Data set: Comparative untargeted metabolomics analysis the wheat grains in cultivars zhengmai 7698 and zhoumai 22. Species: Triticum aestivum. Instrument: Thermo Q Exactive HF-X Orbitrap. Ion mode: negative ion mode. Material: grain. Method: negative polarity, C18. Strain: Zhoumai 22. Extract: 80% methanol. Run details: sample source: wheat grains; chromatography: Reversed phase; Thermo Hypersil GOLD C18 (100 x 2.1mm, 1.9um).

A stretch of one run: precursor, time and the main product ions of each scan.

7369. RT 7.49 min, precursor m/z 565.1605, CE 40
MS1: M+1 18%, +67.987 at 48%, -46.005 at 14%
77.890:9 89.024:24 112.984:100 157.012:19 161.025:15 180.973:17 212.038:11 248.963:12 293.214:16 300.971:18 301.011:24 361.207:43 439.214:18 497.176:56 497.259:31 565.160:12

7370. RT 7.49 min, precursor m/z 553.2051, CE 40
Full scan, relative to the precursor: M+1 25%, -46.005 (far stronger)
219.023:22 301.001:95 439.214:38 485.213:60 507.199:100

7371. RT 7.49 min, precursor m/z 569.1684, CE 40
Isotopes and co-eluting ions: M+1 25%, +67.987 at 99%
152.019:7 270.285:8 300.962:14 301.003:37 389.204:6 473.195:9 501.182:100 501.258:7 569.167:70

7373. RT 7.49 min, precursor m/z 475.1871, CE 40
98.001:4 133.029:14 135.045:5 161.024:100 216.272:3 301.003:4 301.221:3 313.239:8 374.998:2 417.229:28 434.987:2 475.193:22

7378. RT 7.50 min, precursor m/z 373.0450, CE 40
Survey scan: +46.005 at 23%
74.990:3 89.042:3 91.022:3 115.884:2 146.960:18 150.990:9 155.013:2 174.955:23 208.976:30 225.007:50 228.990:4 243.020:3 249.000:4 264.992:3 266.964:3 266.992:3 282.998:4 285.001:3 300.979:16 301.023:5 301.218:15 304.913:15 312.994:4 332.998:2 352.990:8 357.014:100 358.992:13

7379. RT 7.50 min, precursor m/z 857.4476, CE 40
67.080:5 78.959:23 96.969:7 152.997:9 213.887:100 241.015:16 276.180:6 279.233:51 297.842:7 300.998:25 347.044:6 415.231:6 417.234:18 476.922:7 583.531:6 691.453:7 735.350:5

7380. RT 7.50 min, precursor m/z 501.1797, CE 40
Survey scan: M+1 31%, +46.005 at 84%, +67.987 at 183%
58.924:4 160.977:6 172.978:6 300.996:8 367.793:5 400.995:5 455.181:5 481.004:5 501.182:100

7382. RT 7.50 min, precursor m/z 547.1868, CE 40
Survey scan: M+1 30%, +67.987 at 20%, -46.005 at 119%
125.849:9 189.777:10 300.972:27 301.012:19 501.182:100 507.004:12

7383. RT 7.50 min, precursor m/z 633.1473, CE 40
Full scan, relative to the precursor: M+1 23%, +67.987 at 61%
68.903:27 85.122:30 91.112:29 188.907:26 300.968:94 301.011:100

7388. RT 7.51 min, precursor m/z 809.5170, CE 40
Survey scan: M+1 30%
90.895:13 113.081:9 145.918:10 185.860:10 255.237:15 300.986:100 521.129:12 710.306:30

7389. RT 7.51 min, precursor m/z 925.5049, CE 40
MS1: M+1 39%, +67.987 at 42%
142.030:6 200.992:7 213.888:19 213.913:100 301.004:24 325.087:7 508.379:6 840.021:8

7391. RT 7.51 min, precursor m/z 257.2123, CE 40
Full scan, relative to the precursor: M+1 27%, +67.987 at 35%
70.925:2 83.049:2 92.995:5 140.997:2 154.828:2 188.998:4 211.208:2 215.263:9 216.993:6 228.990:4 257.212:100

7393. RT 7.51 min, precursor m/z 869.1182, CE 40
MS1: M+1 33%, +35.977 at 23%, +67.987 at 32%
115.000:57 116.858:57 176.990:66 213.203:59 301.007:100 331.688:62 633.960:70 790.882:67 817.875:65

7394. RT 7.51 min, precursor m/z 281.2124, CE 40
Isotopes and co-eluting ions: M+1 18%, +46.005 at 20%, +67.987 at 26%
116.995:7 128.996:7 148.863:5 166.993:7 171.103:8 194.988:7 195.141:8 204.991:6 212.999:7 215.058:64 232.985:11 240.988:44 261.000:27 263.205:17 281.216:100

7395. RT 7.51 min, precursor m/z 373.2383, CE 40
90.004:2 96.960:3 146.960:18 150.989:4 174.955:25 208.976:28 225.007:42 228.991:4 236.951:3 243.019:3 248.999:3 266.963:3 275.795:2 282.997:5 301.001:18 301.218:16 304.914:25 305.177:6 312.994:4 333.001:3 340.987:4 352.992:7 357.014:88 358.999:7 373.239:100

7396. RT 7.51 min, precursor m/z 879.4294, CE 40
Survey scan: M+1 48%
104.891:7 111.920:6 146.811:7 213.863:100 268.709:7 300.982:31 487.142:7 588.093:7

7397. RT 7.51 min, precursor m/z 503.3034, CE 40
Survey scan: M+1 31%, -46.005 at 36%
174.958:20 199.010:15 213.821:23 213.856:100 213.895:29 213.928:20 300.991:46 338.940:15 338.988:22 399.259:31 443.246:29 482.995:22 503.301:72

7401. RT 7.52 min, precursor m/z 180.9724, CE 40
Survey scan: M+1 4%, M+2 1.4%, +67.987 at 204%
59.013:3 71.013:3 89.023:3 101.023:4 112.984:100 166.027:3

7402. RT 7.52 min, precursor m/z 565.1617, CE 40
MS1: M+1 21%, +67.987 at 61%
89.024:8 112.984:100 157.012:9 180.974:14 248.963:6 292.991:5 293.216:12 300.995:35 315.198:5 317.199:4 361.199:30 375.793:4 420.367:5 439.221:5 497.176:13 497.255:7 552.385:7 565.159:5

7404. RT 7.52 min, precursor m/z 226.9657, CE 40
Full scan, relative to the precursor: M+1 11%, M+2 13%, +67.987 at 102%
50.015:2 70.998:5 71.890:2 86.993:6 92.995:4 93.942:2 102.988:12 114.988:17 130.983:66 131.894:2 140.996:4 142.982:3 142.993:10 158.978:100 162.999:6 178.992:10 181.072:5 187.000:3 206.987:13 207.009:3

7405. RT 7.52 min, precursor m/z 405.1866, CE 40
74.047:20 89.024:74 112.986:85 132.980:28 240.991:38 269.215:67 290.990:24 300.983:93 337.202:100 364.995:29 384.996:32

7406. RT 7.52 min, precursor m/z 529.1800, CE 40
71.013:11 133.179:5 136.985:51 301.004:17 376.044:7 417.232:10 454.494:8 461.194:40 479.197:10 529.178:100

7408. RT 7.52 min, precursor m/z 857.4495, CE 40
78.958:63 96.970:12 119.144:13 152.996:20 161.920:12 221.747:23 241.013:29 279.233:100 300.923:11 300.987:49 683.913:13 709.733:11

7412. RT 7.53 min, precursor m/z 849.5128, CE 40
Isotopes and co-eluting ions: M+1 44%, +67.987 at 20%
64.976:19 78.958:36 99.019:17 135.060:16 300.979:100 546.762:17 686.954:20

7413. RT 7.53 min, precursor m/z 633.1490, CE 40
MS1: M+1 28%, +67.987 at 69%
67.005:12 112.985:29 216.754:13 217.747:100 301.003:29

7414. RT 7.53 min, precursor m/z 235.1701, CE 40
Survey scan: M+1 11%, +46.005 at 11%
59.013:2 84.075:2 112.986:3 113.027:2 116.996:2 128.996:3 131.925:2 138.929:4 166.925:5 166.994:6 187.000:2 191.182:2 194.989:7 214.993:14 235.170:100

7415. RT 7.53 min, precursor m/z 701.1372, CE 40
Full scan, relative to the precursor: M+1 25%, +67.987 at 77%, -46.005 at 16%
61.083:8 93.947:8 214.986:15 215.011:100 300.978:19

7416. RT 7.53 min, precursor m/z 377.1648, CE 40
78.958:15 95.049:21 96.960:21 104.953:67 110.976:27 112.985:13 160.978:11 171.104:13 213.227:10 237.009:9 240.934:28 251.028:17 265.042:9 276.991:14 288.993:13 290.989:11 291.200:12 300.972:23 301.012:17 308.999:11 309.211:31 313.181:13 317.001:9 331.085:9 331.193:13 336.993:19 340.084:100 356.989:14 375.195:10

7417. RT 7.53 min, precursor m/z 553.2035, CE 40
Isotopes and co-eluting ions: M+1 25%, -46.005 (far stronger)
148.880:9 216.026:100 300.982:16 405.344:10 507.200:11

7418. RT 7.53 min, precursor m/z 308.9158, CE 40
96.959:36 104.953:86 110.976:21 112.986:8 125.098:6 137.098:16 146.962:9 150.955:6 171.104:21 172.942:9 174.958:14 178.950:9 185.119:6 204.992:11 209.122:8 213.948:100 224.998:9 240.935:12 240.991:11 241.185:17 242.988:8 251.169:6 268.989:15 273.185:7 288.996:18 291.201:19 301.008:19

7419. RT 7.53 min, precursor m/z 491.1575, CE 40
61.890:12 146.962:25 157.940:13 174.958:50 196.223:12 213.827:15 213.861:13 213.895:19 213.932:100 213.970:40 214.002:14 221.758:15 255.990:15 300.998:30 324.841:14 340.087:27 377.163:71 471.005:22

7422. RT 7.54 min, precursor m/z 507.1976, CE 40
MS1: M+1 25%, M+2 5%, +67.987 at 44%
71.013:7 98.000:2 99.008:2 115.003:22 136.985:5 299.202:3 301.218:9 421.199:4 439.211:82 461.192:2 507.198:100

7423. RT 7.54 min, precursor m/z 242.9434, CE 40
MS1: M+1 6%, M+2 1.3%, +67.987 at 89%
118.965:15 146.960:71 160.976:3 174.955:100

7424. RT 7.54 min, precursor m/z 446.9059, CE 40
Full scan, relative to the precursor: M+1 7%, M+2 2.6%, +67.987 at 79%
118.965:5 146.960:48 174.931:3 174.955:100 242.944:47 301.000:7 310.931:7

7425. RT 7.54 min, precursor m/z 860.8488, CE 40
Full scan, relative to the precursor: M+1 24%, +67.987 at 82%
65.016:8 78.959:8 155.203:7 214.792:100 214.817:10 283.029:9 301.005:21 354.199:9 856.107:9

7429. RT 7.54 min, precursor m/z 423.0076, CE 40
55.969:12 72.954:12 155.817:15 218.985:33 261.841:15 300.996:100 339.725:15 340.087:36 362.994:15 377.167:65

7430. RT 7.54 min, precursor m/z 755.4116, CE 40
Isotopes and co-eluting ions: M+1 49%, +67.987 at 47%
69.092:41 221.751:56 246.735:47 300.964:86 301.014:100 307.323:49 360.105:52

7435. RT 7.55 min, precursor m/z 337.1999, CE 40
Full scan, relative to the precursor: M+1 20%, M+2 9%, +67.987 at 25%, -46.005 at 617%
96.960:8 132.980:9 204.991:5 215.225:48 240.989:5 251.204:9 256.987:7 266.989:6 267.202:4 268.988:6 269.213:100 276.993:11 291.199:6 297.001:7 300.968:6 301.001:9 316.988:11 337.205:57

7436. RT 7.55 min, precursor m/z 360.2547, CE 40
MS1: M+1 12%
84.045:6 106.116:5 157.013:6 229.198:6 247.206:50 290.211:29 292.202:6 300.998:20 314.185:10 360.255:100

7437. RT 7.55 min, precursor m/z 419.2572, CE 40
98.000:19 99.008:13 102.956:7 152.984:6 152.995:25 166.796:4 186.181:4 278.288:4 283.264:100 300.999:11 301.212:8 357.238:5 358.993:7 375.250:14 378.991:5 398.992:8 401.225:7
